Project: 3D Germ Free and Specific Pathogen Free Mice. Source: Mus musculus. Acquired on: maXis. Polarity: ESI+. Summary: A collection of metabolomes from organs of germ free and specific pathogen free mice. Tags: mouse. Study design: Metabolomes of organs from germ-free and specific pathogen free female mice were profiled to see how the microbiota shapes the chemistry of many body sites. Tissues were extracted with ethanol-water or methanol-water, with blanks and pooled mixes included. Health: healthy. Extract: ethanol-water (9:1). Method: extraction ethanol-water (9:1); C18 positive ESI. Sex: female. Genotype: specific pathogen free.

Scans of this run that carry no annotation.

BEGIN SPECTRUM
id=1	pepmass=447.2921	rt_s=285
Masse 135.0744 Int. 13, Masse 146.0614 Int. 8,
Masse 152.0602 Int. 8, Masse 158.9381 Int. 15,
Masse 167.0326 Int. 9, Masse 178.8914 Int. 8,
Masse 184.0755 Int. 12, Masse 212.9013 Int. 11,
Masse 213.1131 Int. 8, Masse 216.1329 Int. 9,
Masse 225.1141 Int. 11, Masse 245.1412 Int. 11,
Masse 245.9979 Int. 12, Masse 255.9326 Int. 10,
Masse 257.9559 Int. 9, Masse 261.0845 Int. 10,
Masse 263.0893 Int. 11, Masse 276.9971 Int. 9,
Masse 284.0820 Int. 11, Masse 320.9661 Int. 9,
Masse 329.9671 Int. 13, Masse 339.2170 Int. 8,
Masse 341.2300 Int. 11, Masse 354.8392 Int. 8,
Masse 366.0475 Int. 8, Masse 374.3430 Int. 9,
Masse 382.8638 Int. 8, Masse 447.2925 Int. 100
END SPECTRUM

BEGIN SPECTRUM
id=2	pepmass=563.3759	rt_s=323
Masse 117.0922 Int. 12, Masse 164.9351 Int. 8,
Masse 167.0453 Int. 9, Masse 168.1080 Int. 8,
Masse 211.0692 Int. 10, Masse 212.9128 Int. 10,
Masse 284.0919 Int. 8, Masse 292.8086 Int. 11,
Masse 296.9251 Int. 9, Masse 308.0919 Int. 8,
Masse 359.1695 Int. 11, Masse 371.0234 Int. 7,
Masse 388.8690 Int. 7, Masse 402.9332 Int. 8,
Masse 404.8308 Int. 7, Masse 405.1588 Int. 8,
Masse 406.2479 Int. 9, Masse 411.1023 Int. 13,
Masse 411.2071 Int. 9, Masse 429.7112 Int. 13,
Masse 434.1234 Int. 7, Masse 443.0237 Int. 7,
Masse 463.9551 Int. 13, Masse 524.3368 Int. 12,
Masse 524.9924 Int. 8, Masse 528.3135 Int. 11,
Masse 533.2550 Int. 8, Masse 563.3748 Int. 100
END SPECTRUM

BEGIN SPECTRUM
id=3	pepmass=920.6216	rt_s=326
Masse 160.9541 Int. 41, Masse 168.1183 Int. 71,
Masse 263.0731 Int. 48, Masse 280.1588 Int. 54,
Masse 325.1353 Int. 42, Masse 354.1877 Int. 55,
Masse 360.8895 Int. 52, Masse 444.8414 Int. 43,
Masse 467.1419 Int. 74, Masse 548.9625 Int. 48,
Masse 675.0611 Int. 70, Masse 695.9203 Int. 75,
Masse 708.1660 Int. 45, Masse 716.8999 Int. 46,
Masse 736.8585 Int. 43, Masse 752.9274 Int. 57,
Masse 755.0507 Int. 84, Masse 794.4818 Int. 100,
Masse 806.9975 Int. 80, Masse 819.9923 Int. 54,
Masse 821.2166 Int. 74, Masse 822.9835 Int. 61,
Masse 825.0606 Int. 45, Masse 840.0076 Int. 59,
Masse 861.2031 Int. 46, Masse 867.5383 Int. 57,
Masse 895.5605 Int. 42, Masse 906.7432 Int. 58
END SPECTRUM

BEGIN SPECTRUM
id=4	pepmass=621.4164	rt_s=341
Masse 51.9074 Int. 10, Masse 86.0706 Int. 12,
Masse 118.1010 Int. 13, Masse 125.0833 Int. 14,
Masse 145.0996 Int. 11, Masse 147.1202 Int. 14,
Masse 173.0248 Int. 10, Masse 175.1491 Int. 11,
Masse 210.9653 Int. 9, Masse 222.1177 Int. 13,
Masse 241.0100 Int. 9, Masse 245.1318 Int. 10,
Masse 282.2923 Int. 10, Masse 285.2222 Int. 9,
Masse 319.0102 Int. 11, Masse 337.1004 Int. 12,
Masse 344.1037 Int. 11, Masse 368.8136 Int. 13,
Masse 375.8829 Int. 10, Masse 377.1905 Int. 9,
Masse 385.9816 Int. 9, Masse 387.0133 Int. 10,
Masse 412.0339 Int. 9, Masse 427.1891 Int. 14,
Masse 458.9038 Int. 10, Masse 542.0912 Int. 9,
Masse 547.0687 Int. 14, Masse 621.4164 Int. 100
END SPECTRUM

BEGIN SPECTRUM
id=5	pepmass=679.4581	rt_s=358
Masse 90.9867 Int. 13, Masse 118.0989 Int. 11,
Masse 207.0401 Int. 10, Masse 210.8962 Int. 12,
Masse 247.0248 Int. 11, Masse 298.1427 Int. 14,
Masse 307.0325 Int. 13, Masse 315.1559 Int. 11,
Masse 384.1291 Int. 12, Masse 385.0218 Int. 13,
Masse 385.1505 Int. 10, Masse 395.0007 Int. 10,
Masse 395.1627 Int. 10, Masse 395.2536 Int. 11,
Masse 406.7293 Int. 12, Masse 447.8909 Int. 10,
Masse 480.8788 Int. 12, Masse 481.9473 Int. 10,
Masse 487.1456 Int. 11, Masse 518.0294 Int. 12,
Masse 524.2964 Int. 11, Masse 528.0355 Int. 12,
Masse 550.9397 Int. 12, Masse 580.8657 Int. 11,
Masse 591.9758 Int. 10, Masse 622.0247 Int. 13,
Masse 677.3207 Int. 13, Masse 679.4574 Int. 100
END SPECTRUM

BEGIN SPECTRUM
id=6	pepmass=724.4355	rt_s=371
Masse 104.1145 Int. 10, Masse 139.8963 Int. 10,
Masse 195.9965 Int. 9, Masse 196.9327 Int. 11,
Masse 261.0298 Int. 12, Masse 285.0812 Int. 10,
Masse 310.1960 Int. 10, Masse 311.1315 Int. 10,
Masse 326.8905 Int. 9, Masse 343.0205 Int. 10,
Masse 351.1678 Int. 10, Masse 432.2039 Int. 9,
Masse 437.1918 Int. 100, Masse 437.2461 Int. 11,
Masse 438.1915 Int. 35, Masse 439.2027 Int. 19,
Masse 441.2056 Int. 11, Masse 464.9920 Int. 9,
Masse 533.0715 Int. 9, Masse 539.8165 Int. 9,
Masse 560.9553 Int. 9, Masse 569.4334 Int. 10,
Masse 582.2506 Int. 10, Masse 583.3351 Int. 9,
Masse 585.8151 Int. 14, Masse 595.0262 Int. 10,
Masse 595.8411 Int. 9, Masse 636.9562 Int. 9
END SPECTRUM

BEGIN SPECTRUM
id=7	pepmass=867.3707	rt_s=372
Masse 203.1315 Int. 3, Masse 304.2728 Int. 3,
Masse 363.6894 Int. 3, Masse 393.2127 Int. 3,
Masse 401.1357 Int. 3, Masse 416.2329 Int. 3,
Masse 435.7320 Int. 4, Masse 437.1858 Int. 2,
Masse 446.1421 Int. 3, Masse 447.9157 Int. 2,
Masse 453.1651 Int. 100, Masse 453.2150 Int. 8,
Masse 453.8376 Int. 2, Masse 454.0325 Int. 3,
Masse 454.1672 Int. 27, Masse 455.1663 Int. 11,
Masse 456.1724 Int. 2, Masse 456.8347 Int. 2,
Masse 457.1595 Int. 3, Masse 543.2396 Int. 3,
Masse 608.3375 Int. 3, Masse 637.1920 Int. 3,
Masse 643.5099 Int. 2, Masse 675.8723 Int. 3,
Masse 765.2888 Int. 3, Masse 783.3432 Int. 3,
Masse 817.9161 Int. 2, Masse 844.7617 Int. 2
END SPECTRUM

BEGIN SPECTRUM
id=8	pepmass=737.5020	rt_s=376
Masse 117.1009 Int. 8, Masse 135.0121 Int. 9,
Masse 192.9502 Int. 8, Masse 204.1357 Int. 11,
Masse 269.9658 Int. 9, Masse 276.9475 Int. 8,
Masse 290.9919 Int. 7, Masse 291.2157 Int. 7,
Masse 293.2171 Int. 7, Masse 387.2208 Int. 9,
Masse 409.1260 Int. 7, Masse 411.2356 Int. 8,
Masse 437.1919 Int. 22, Masse 438.1948 Int. 16,
Masse 439.2062 Int. 7, Masse 470.9437 Int. 7,
Masse 475.1114 Int. 9, Masse 542.9850 Int. 7,
Masse 547.0131 Int. 9, Masse 551.9711 Int. 7,
Masse 565.1234 Int. 9, Masse 622.3021 Int. 8,
Masse 622.4508 Int. 8, Masse 647.0399 Int. 9,
Masse 661.0506 Int. 8, Masse 673.0900 Int. 8,
Masse 679.0650 Int. 8, Masse 737.5040 Int. 100
END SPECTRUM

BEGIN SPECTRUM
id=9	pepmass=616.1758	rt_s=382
Masse 90.9827 Int. 6, Masse 116.0876 Int. 6,
Masse 125.1342 Int. 7, Masse 159.0907 Int. 8,
Masse 171.0223 Int. 7, Masse 191.1098 Int. 5,
Masse 218.9500 Int. 8, Masse 297.1714 Int. 6,
Masse 302.8662 Int. 5, Masse 345.2362 Int. 5,
Masse 386.9932 Int. 7, Masse 411.8962 Int. 5,
Masse 423.1757 Int. 5, Masse 469.5160 Int. 7,
Masse 487.9960 Int. 5, Masse 489.7673 Int. 5,
Masse 526.1129 Int. 5, Masse 535.9938 Int. 5,
Masse 540.5226 Int. 5, Masse 552.3063 Int. 5,
Masse 557.1631 Int. 45, Masse 557.6543 Int. 6,
Masse 558.1581 Int. 16, Masse 562.2075 Int. 10,
Masse 570.4291 Int. 6, Masse 590.2490 Int. 6,
Masse 614.1688 Int. 8, Masse 616.1732 Int. 100
END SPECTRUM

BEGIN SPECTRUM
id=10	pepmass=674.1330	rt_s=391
Masse 101.0105 Int. 13, Masse 184.0753 Int. 9,
Masse 251.0333 Int. 9, Masse 299.0319 Int. 9,
Masse 311.1277 Int. 11, Masse 314.2104 Int. 10,
Masse 343.1933 Int. 11, Masse 437.1837 Int. 10,
Masse 438.2291 Int. 11, Masse 459.7300 Int. 9,
Masse 468.1175 Int. 10, Masse 521.1336 Int. 13,
Masse 550.1768 Int. 10, Masse 557.1671 Int. 9,
Masse 579.1509 Int. 10, Masse 593.1750 Int. 9,
Masse 594.1617 Int. 17, Masse 595.1768 Int. 31,
Masse 612.1957 Int. 17, Masse 613.1696 Int. 10,
Masse 614.1838 Int. 10, Masse 616.1733 Int. 100,
Masse 617.1808 Int. 62, Masse 618.1748 Int. 14,
Masse 638.1521 Int. 10, Masse 638.2002 Int. 9,
Masse 656.1761 Int. 18, Masse 657.1744 Int. 9
END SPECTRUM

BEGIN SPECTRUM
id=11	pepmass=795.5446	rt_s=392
Masse 117.0901 Int. 10, Masse 117.1052 Int. 11,
Masse 138.0500 Int. 11, Masse 184.0702 Int. 11,
Masse 292.2105 Int. 12, Masse 354.1544 Int. 8,
Masse 397.0300 Int. 9, Masse 421.1427 Int. 9,
Masse 475.0812 Int. 8, Masse 501.5402 Int. 9,
Masse 538.5753 Int. 10, Masse 559.2480 Int. 8,
Masse 565.1112 Int. 9, Masse 581.3017 Int. 8,
Masse 611.1162 Int. 8, Masse 615.2066 Int. 11,
Masse 616.1832 Int. 15, Masse 623.0562 Int. 8,
Masse 650.5287 Int. 7, Masse 666.2691 Int. 8,
Masse 678.9513 Int. 10, Masse 681.0195 Int. 7,
Masse 681.2530 Int. 10, Masse 691.1257 Int. 10,
Masse 708.3465 Int. 8, Masse 715.3021 Int. 9,
Masse 758.1189 Int. 9, Masse 795.5393 Int. 100
END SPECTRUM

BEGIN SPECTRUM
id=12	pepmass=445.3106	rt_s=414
Masse 111.0488 Int. 7, Masse 135.1298 Int. 8,
Masse 183.0600 Int. 7, Masse 185.0773 Int. 7,
Masse 223.1023 Int. 8, Masse 241.0625 Int. 5,
Masse 247.0245 Int. 8, Masse 266.2876 Int. 8,
Masse 299.1970 Int. 6, Masse 304.2138 Int. 6,
Masse 324.3258 Int. 6, Masse 333.1956 Int. 8,
Masse 336.0537 Int. 11, Masse 339.2059 Int. 5,
Masse 365.1503 Int. 5, Masse 369.1343 Int. 5,
Masse 383.1047 Int. 9, Masse 385.1852 Int. 8,
Masse 386.2002 Int. 8, Masse 387.1657 Int. 8,
Masse 401.1655 Int. 5, Masse 401.3308 Int. 6,
Masse 420.9464 Int. 7, Masse 435.1636 Int. 6,
Masse 437.0150 Int. 6, Masse 437.1771 Int. 6,
Masse 443.3375 Int. 5, Masse 445.3104 Int. 100
END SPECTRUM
